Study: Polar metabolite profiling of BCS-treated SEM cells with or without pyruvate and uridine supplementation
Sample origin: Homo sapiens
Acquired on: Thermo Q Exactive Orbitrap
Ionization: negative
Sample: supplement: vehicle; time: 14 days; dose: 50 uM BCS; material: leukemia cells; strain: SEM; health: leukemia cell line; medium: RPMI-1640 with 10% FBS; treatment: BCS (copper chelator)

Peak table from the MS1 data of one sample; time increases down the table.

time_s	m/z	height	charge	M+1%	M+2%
584	365.994	9.4e4	-	-	-
584	96.009	8.8e4	-	-	-
584	138.002	8.0e4	-	-	-
584	269.212	6.5e4	-	-	-
584	109.029	6.2e4	-	-	-
584	538.029	6.0e4	-	-	-
586	435.078	8.2e5	1	20	4
586	130.051	4.2e5	-	-	-
586	114.019	1.4e5	-	-	-
586	98.025	1.4e5	-	-	-
586	161.046	1.3e5	-	-	-
586	350.073	1.1e5	-	-	-
586	177.040	8.2e4	-	-	-
586	156.030	7.6e4	-	-	-
586	125.006	6.9e4	-	-	-
586	201.113	6.8e4	-	-	-
586	175.038	6.7e4	-	-	-
586	177.092	6.6e4	-	-	-
586	185.986	6.5e4	-	-	-
586	112.999	6.4e4	-	-	-
587	229.958	1.1e5	-	-	-
587	101.024	1.2e6	-	-	-
587	132.030	9.6e5	-	-	-
587	245.062	2.0e5	1	19	-
587	337.093	1.6e5	1	6	-
587	320.062	1.6e5	-	-	-
587	95.962	1.4e5	-	-	-
587	185.969	1.4e5	-	-	-
587	137.036	1.2e5	-	-	-
587	211.001	9.3e4	-	-	-
587	118.041	7.1e4	-	-	-
587	142.051	5.9e4	-	-	-
587	221.082	5.9e4	-	-	-
588	359.043	6.3e5	-	-	-
588	351.057	3.8e5	-	-	-
588	396.960	3.8e5	-	-	-
588	534.122	2.2e5	-	-	-
588	358.091	7.6e4	-	-	-
589	168.043	1.2e6	1	4	-
589	257.981	4.0e5	-	-	-
589	122.985	3.9e5	-	-	-
589	134.047	2.9e5	-	-	-
589	218.035	2.7e5	-	-	-
589	152.012	2.6e5	-	-	-
589	550.117	1.5e5	-	-	-
589	172.958	1.1e5	-	-	-
589	220.032	1.1e5	-	-	-
589	131.082	9.2e4	-	-	-
589	167.035	7.3e4	-	-	-
589	128.007	6.9e4	-	-	-
589	155.071	6.4e4	-	-	-
589	333.077	6.4e4	-	-	-
589	113.061	6.0e4	-	-	-
590	280.035	2.5e5	-	-	-
590	548.190	8.0e4	-	-	-
590	78.959	7.9e5	-	-	-
590	71.014	3.4e5	-	-	-
590	242.080	2.3e5	-	-	-
590	174.964	1.6e5	-	-	-
590	184.038	1.5e5	-	-	-
590	228.064	1.3e5	-	-	-
590	226.048	7.8e4	-	-	-
590	114.056	7.8e4	-	-	-
590	153.989	7.2e4	-	-	-
590	205.035	6.5e4	-	-	-
590	141.092	6.2e4	-	-	-
591	374.086	2.1e5	-	-	-
592	99.009	1.2e6	-	-	-
592	392.095	9.2e4	-	-	-
592	312.085	6.8e4	-	-	-
592	111.020	6.1e4	-	-	-
593	193.008	7.4e4	-	-	-
594	686.124	6.6e5	1	25	13
595	393.048	1.2e6	1	13	2
595	89.024	1.2e6	-	-	-
595	374.041	4.4e5	-	-	-
595	392.052	3.3e5	-	-	-
595	257.981	3.3e5	-	-	-
595	376.041	2.0e5	-	-	-
595	197.996	1.6e5	-	-	-
595	300.049	1.2e5	-	-	-
595	426.937	1.1e5	-	-	-
595	358.047	1.0e5	-	-	-
595	412.064	9.8e4	-	-	-
595	568.129	8.3e4	-	-	-
595	154.994	8.1e4	-	-	-
595	123.015	7.5e4	-	-	-
595	406.007	6.9e4	-	-	-
595	259.984	6.6e4	-	-	-
595	407.062	6.2e4	-	-	-
595	124.040	6.2e4	-	-	-
595	234.158	6.0e4	-	-	-
596	309.060	6.4e4	-	-	-
596	507.061	6.5e5	-	-	-
596	525.036	2.2e5	1	23	-
596	689.128	1.1e5	-	-	-
596	199.097	9.8e4	-	-	-
596	153.992	8.9e4	-	-	-
596	249.061	8.7e4	-	-	-
596	226.083	8.1e4	-	-	-
